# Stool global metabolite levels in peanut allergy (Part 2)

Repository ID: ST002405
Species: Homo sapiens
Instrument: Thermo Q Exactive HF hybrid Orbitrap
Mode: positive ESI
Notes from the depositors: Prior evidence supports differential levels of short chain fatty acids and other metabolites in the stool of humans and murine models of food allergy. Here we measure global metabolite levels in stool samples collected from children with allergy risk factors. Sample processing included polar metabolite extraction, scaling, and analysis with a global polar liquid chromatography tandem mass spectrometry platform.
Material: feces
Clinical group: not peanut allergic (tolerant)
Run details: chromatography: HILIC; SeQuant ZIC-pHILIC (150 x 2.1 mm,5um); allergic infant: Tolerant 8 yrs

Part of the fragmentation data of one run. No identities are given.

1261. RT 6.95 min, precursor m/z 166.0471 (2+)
120.0812:100 103.0548:18 93.0706:3

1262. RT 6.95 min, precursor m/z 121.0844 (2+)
121.0846:100 106.0487:1 104.0581:35 103.0554:2 96.0531:2 95.0498:1 94.0737:6 93.0705:2 92.0581:4 91.0548:1

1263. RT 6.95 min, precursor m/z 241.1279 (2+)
241.1250:55 224.0545:3 223.1187:6 167.0915:12 149.0809:52 131.0704:60 129.0544:5 119.0706:17 101.0602:10 93.0552:16 87.0447:13 75.0448:100 57.0344:74

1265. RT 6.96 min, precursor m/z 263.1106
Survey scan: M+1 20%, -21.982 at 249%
263.1103:100 228.1303:1

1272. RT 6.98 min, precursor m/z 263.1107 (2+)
263.1103:100

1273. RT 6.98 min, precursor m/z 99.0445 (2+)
99.0447:9 81.0343:5 71.0498:9 69.0343:100 57.0344:5 53.0394:10

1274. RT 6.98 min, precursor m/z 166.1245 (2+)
131.0493:3 120.0811:100 103.0547:15

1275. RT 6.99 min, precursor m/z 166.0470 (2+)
131.0494:3 120.0812:100 103.0548:17

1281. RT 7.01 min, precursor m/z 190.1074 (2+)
190.1082:17 172.0973:5 149.0596:6 149.0234:3 144.1226:3 144.1020:100 144.0813:4 131.0493:20 107.0496:14 103.0547:19 98.0972:4 88.0400:12 79.0550:8

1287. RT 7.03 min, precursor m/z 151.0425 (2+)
151.0422:3 133.0320:100 105.0374:17 87.0447:93 69.0343:54

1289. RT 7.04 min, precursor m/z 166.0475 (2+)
131.0494:3 120.0812:100 103.0547:16

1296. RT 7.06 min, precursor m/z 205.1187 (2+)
205.1175:33 187.1070:11 159.1127:58 118.0866:62 72.0815:100 60.0452:78 55.0553:8

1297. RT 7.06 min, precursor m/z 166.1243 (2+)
120.0811:100 103.0547:20 93.0704:3

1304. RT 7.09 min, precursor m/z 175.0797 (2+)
175.0797:49 157.0692:98 129.1115:3 129.0742:22 128.1012:56 128.0712:4 111.0642:4 110.0780:11 85.0483:17 84.0451:13 83.0692:18 82.0659:8 72.0816:100 55.0551:11

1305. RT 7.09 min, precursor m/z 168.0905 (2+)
168.0903:12 151.0652:3 140.0704:4 140.0342:5 122.0881:77 122.0609:5 121.0846:24 120.0810:100 112.0397:4 105.0614:11 104.0578:6 104.0427:4 103.0548:17

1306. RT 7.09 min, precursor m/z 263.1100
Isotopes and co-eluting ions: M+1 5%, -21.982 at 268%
263.1102:100 228.1314:1

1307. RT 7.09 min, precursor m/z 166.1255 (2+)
131.0494:3 120.0811:100 103.0547:15

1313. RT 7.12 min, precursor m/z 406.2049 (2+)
406.2064:7 241.1283:31 166.0864:100 149.0810:3 131.0705:5 120.0811:80 103.0548:19 93.0704:3 75.0449:4

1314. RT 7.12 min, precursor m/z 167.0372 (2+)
132.0526:3 121.0846:100 121.0323:6 120.0811:14 104.0580:15 103.0549:3 103.0395:7 57.0344:3

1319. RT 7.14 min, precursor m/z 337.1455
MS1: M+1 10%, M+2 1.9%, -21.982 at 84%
337.1467:100 142.0501:1

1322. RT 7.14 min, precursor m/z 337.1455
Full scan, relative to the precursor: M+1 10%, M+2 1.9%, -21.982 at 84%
337.1466:100 142.0500:1

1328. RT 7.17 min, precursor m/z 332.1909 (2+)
315.1650:100 223.1185:4 167.0913:13 167.0380:8 166.0865:34 149.0811:15 131.0703:14 129.0550:3 120.0812:29 119.0708:4 103.0546:4 75.0449:18 57.0344:20

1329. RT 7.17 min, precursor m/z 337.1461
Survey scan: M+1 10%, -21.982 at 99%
337.1467:100 142.0500:1

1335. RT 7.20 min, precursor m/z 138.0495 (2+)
156.0292:2 138.0502:100 120.0396:7 111.0390:7 110.0353:2 107.8752:1 98.2481:1 95.0438:4 94.0405:1 89.3256:1 89.2627:1 86.3579:1 85.2517:1 83.0438:2 82.0407:1 64.0190:2 55.0299:1

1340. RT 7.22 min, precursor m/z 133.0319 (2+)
133.0320:26 105.0373:24 69.0343:100

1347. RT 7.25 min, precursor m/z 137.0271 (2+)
119.0355:86 110.0353:100 94.0405:50 82.0406:23 73.0291:11 67.0298:6 55.0299:18 55.0187:10

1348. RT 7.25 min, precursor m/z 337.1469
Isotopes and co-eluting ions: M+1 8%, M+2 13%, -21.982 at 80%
337.1467:100 142.0500:1

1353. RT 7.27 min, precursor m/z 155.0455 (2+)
138.0187:100 64.0190:3

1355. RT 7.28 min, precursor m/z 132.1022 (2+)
132.1017:6 86.0971:100

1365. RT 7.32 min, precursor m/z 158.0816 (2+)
158.0810:26 140.0708:8 116.0709:55 114.0666:100 112.0761:14 99.0441:3 98.0606:43 88.0763:9 70.0659:21 56.0504:5 55.0188:6

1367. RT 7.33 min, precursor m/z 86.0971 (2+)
96.2249:3 90.0186:3 89.9534:3 86.0972:100 82.1488:3 78.7776:3 78.7560:3 78.6400:4 78.5590:3 78.0994:3 77.9431:3 75.4381:3 75.3288:3 75.3115:3 72.2067:3 69.0707:5 66.6442:3 58.0660:3

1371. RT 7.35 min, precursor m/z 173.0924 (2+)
173.0923:100 155.0816:54 137.0710:24 132.1021:45 126.0791:4 125.0712:11 109.0765:8 108.0686:31 107.0609:13 86.0971:97 68.0502:7

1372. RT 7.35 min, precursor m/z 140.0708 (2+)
140.0706:100 96.0449:47

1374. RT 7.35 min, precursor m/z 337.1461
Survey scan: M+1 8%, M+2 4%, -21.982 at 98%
337.1466:100

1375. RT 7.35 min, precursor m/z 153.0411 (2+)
153.0408:100 136.0143:3 135.0551:1 135.0275:3 128.0455:5 125.0712:6 110.0353:36 97.0402:2 93.0701:1 87.0445:4 82.0407:5 78.7776:1 69.0343:3 55.0300:7

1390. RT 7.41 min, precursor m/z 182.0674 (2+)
182.0675:100 167.0438:15 165.0411:3 164.0710:3 164.0345:7 143.0331:1 140.0457:1 137.0463:3 136.0760:3 112.0510:1 110.0605:4 101.0606:1 97.0279:1 90.0347:1 89.4725:1 78.2490:1 69.0456:1 68.0254:1

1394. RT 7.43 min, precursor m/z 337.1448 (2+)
337.1465:100 142.0502:1

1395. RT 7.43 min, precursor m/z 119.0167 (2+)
119.0163:16 55.0187:100

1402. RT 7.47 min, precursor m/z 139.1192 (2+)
139.1196:6 122.0713:6 92.1108:100 81.0454:10 73.0293:4 55.0189:4

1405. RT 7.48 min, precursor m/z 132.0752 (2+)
86.0971:100

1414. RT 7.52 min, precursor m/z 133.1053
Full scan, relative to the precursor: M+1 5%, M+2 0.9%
133.1055:9 87.1003:100 86.0970:20

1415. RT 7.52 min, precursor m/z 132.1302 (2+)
86.0971:100

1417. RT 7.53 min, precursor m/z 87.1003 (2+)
87.1004:100 85.5901:5 85.5851:7 85.5390:6 85.4579:6 81.8215:6 81.7110:5 81.6069:6 78.3058:7 78.3012:9 78.1895:5 78.1656:5 78.1430:5 77.9414:6 77.8250:4 75.0028:5 70.6948:5 64.7330:5

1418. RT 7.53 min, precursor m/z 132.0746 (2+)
86.0971:100

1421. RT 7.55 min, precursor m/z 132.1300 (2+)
86.0971:100

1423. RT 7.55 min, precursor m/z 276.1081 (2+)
276.1079:19 186.0762:32 168.0656:36 144.0656:23 138.0551:100 126.0552:29 109.0288:4 98.0606:7 97.0290:4 96.0450:21 84.0451:12 81.0341:4 69.0343:5

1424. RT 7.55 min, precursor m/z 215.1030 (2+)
215.1027:34 198.0761:100 197.0941:21 180.0655:92 162.0551:58 138.0554:9 136.0759:26 134.0602:36 124.0395:27 120.0446:22 118.0654:13 116.0709:41 106.0656:28 80.0502:20 79.0549:12 72.0816:26 70.0659:25 68.0503:11

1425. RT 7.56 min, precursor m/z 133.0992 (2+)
87.1004:100 86.0971:23

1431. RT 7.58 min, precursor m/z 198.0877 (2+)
198.0877:38 180.0785:14 162.0556:3 156.0769:39 152.0820:49 140.0341:8 134.0602:4 124.0399:4 110.0717:100 95.0608:5 93.0452:11 83.0611:14

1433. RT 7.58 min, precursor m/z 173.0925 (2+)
173.0922:5 155.0817:3 132.1021:48 86.0971:100

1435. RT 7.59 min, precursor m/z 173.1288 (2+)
132.1021:47 86.0971:100

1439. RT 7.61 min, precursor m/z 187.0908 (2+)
187.0922:100 169.0959:4 169.0679:4 159.0971:4 151.0589:3 141.1022:2 141.0854:3 139.0583:7 123.0639:9 116.0709:41 110.0560:2 88.0592:3 87.0563:5 84.0814:2 70.0659:14

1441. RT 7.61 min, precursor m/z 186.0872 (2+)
186.0884:100 168.0774:1 168.0644:5 158.0923:4 150.0552:2 144.0655:1 140.0818:4 138.0550:7 126.0551:1 125.0475:1 122.0603:11 115.0507:3 109.0526:2 96.0449:1 94.0657:1 87.0559:7 72.0451:1 69.0456:2

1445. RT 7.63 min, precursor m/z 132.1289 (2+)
86.0971:100

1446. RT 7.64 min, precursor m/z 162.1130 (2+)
162.1126:36 144.1021:5 144.0654:7 144.0447:16 134.0602:17 130.0500:7 116.1074:100 116.0709:15 116.0498:38 106.0655:6 102.0555:15 98.0971:15 89.0391:11 84.0451:31 79.0549:4 74.0610:7 56.0503:7 55.0551:9

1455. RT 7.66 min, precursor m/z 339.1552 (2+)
339.1542:4 208.0606:40 190.0499:11 162.0550:26 144.0444:3 132.1021:100 86.0971:49

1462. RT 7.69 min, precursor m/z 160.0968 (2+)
160.0969:43 142.0864:100 124.0759:10 100.0761:5 98.0605:3 96.0815:4 87.0447:46 74.0608:21 69.0343:6

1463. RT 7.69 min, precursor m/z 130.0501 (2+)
130.0501:11 84.0815:100 84.0451:54

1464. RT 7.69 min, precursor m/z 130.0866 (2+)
130.0865:50 84.0815:100 84.0451:55

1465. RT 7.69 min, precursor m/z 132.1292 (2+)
86.0971:100
